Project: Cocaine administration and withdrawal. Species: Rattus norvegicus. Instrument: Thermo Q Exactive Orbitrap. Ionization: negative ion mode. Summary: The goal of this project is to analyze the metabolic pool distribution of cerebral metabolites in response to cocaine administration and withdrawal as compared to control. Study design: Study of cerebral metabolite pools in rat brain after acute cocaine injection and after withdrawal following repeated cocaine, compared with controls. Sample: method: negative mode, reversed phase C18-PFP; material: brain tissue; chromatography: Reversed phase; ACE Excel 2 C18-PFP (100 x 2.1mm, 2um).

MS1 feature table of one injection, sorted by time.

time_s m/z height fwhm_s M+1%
349 393.7 2.8e4 3 -
349 871.6 2.0e4 6 -
349 912.8 1.9e4 5 -
349 930.4 1.7e4 29 -
349 382.9 1.3e4 3 -
349 934.0 1.2e4 11 -
349 986.6 1.0e4 2 -
349 443.4 1.0e4 3 -
349 622.7 9.9e3 4 -
349 820.7 9.1e3 3 -
349 606.7 8.9e3 7 -
349 938.6 8.8e3 5 -
349 686.5 8.2e3 3 -
349 500.9 7.2e3 4 -
349 756.6 6.1e3 7 70
349 906.0 6.0e3 3 -
349 291.3 2.5e4 2 29
349 883.6 1.5e4 5 -
349 719.6 1.5e4 5 -
349 882.4 1.3e4 7 -
349 352.2 1.2e4 4 -
349 973.9 1.1e4 3 -
349 991.6 9.9e3 4 -
349 441.4 9.9e3 7 36
349 976.3 8.9e3 3 -
349 707.7 7.7e3 7 -
349 798.2 6.0e3 9 -
349 826.6 1.9e4 3 -
349 991.9 1.4e4 4 -
349 570.3 1.4e4 3 -
349 151.1 9.5e3 5 -
349 995.1 8.3e3 4 -
349 414.3 6.7e3 1 -
349 438.5 6.7e3 3 -
349 287.3 6.1e3 6 -
349 963.8 5.9e3 3 -
350 850.4 2.9e4 15 -
350 915.2 1.7e4 4 -
350 913.4 1.4e4 5 -
350 998.6 9.2e3 9 99
350 796.0 8.9e3 7 -
350 947.0 6.0e3 9 -
350 891.2 3.4e4 10 -
350 953.4 1.9e4 6 -
350 929.4 1.6e4 9 -
350 992.7 1.5e4 7 -
350 968.1 1.2e4 8 -
350 732.6 1.0e4 6 -
350 813.6 8.5e3 5 -
350 973.3 8.1e3 3 -
350 843.8 8.0e3 4 -
350 437.5 7.7e3 4 -
350 398.0 6.5e3 4 -
351 631.7 2.8e4 9 -
351 899.0 2.3e4 11 -
351 942.1 1.5e4 8 -
351 981.3 1.4e4 5 -
351 925.1 1.2e4 8 -
351 638.8 1.1e4 2 -
351 869.4 1.0e4 2 -
351 787.6 9.1e3 11 -
351 971.5 8.0e3 3 -
351 985.1 7.6e3 3 -
351 842.5 6.3e3 3 -
351 545.5 5.6e3 4 -
351 979.7 2.4e4 4 -
351 822.5 1.7e4 8 -
351 970.8 1.4e4 7 -
351 951.9 1.2e4 5 -
351 341.3 8.3e3 5 -
351 607.5 7.1e3 3 -
351 467.3 6.6e3 3 -
352 886.1 3.4e4 4 -
352 357.0 3.4e4 4 32
352 965.1 1.4e4 2 -
352 675.5 8.7e3 6 -
352 584.5 6.0e3 4 -
352 461.5 5.7e3 6 -
352 759.0 3.1e4 6 -
352 662.7 2.7e4 8 51
352 637.5 2.1e4 3 -
352 927.2 1.4e4 4 -
352 679.4 1.3e4 2 -
352 881.0 1.3e4 5 84
352 687.5 1.2e4 12 -
352 770.8 9.7e3 6 66
352 707.4 9.5e3 5 -
352 85.0 9.2e3 7 -
352 720.6 9.1e3 7 -
352 716.5 8.7e3 6 -
352 934.6 8.2e3 4 -
352 805.2 7.6e3 4 76
352 452.4 7.3e3 2 -
352 400.4 2.6e4 5 -
352 980.6 1.9e4 3 -
352 864.4 1.8e4 5 -
352 937.3 1.2e4 5 -
352 356.3 9.2e3 6 -
352 994.5 7.2e3 2 -
352 949.5 6.6e3 9 -
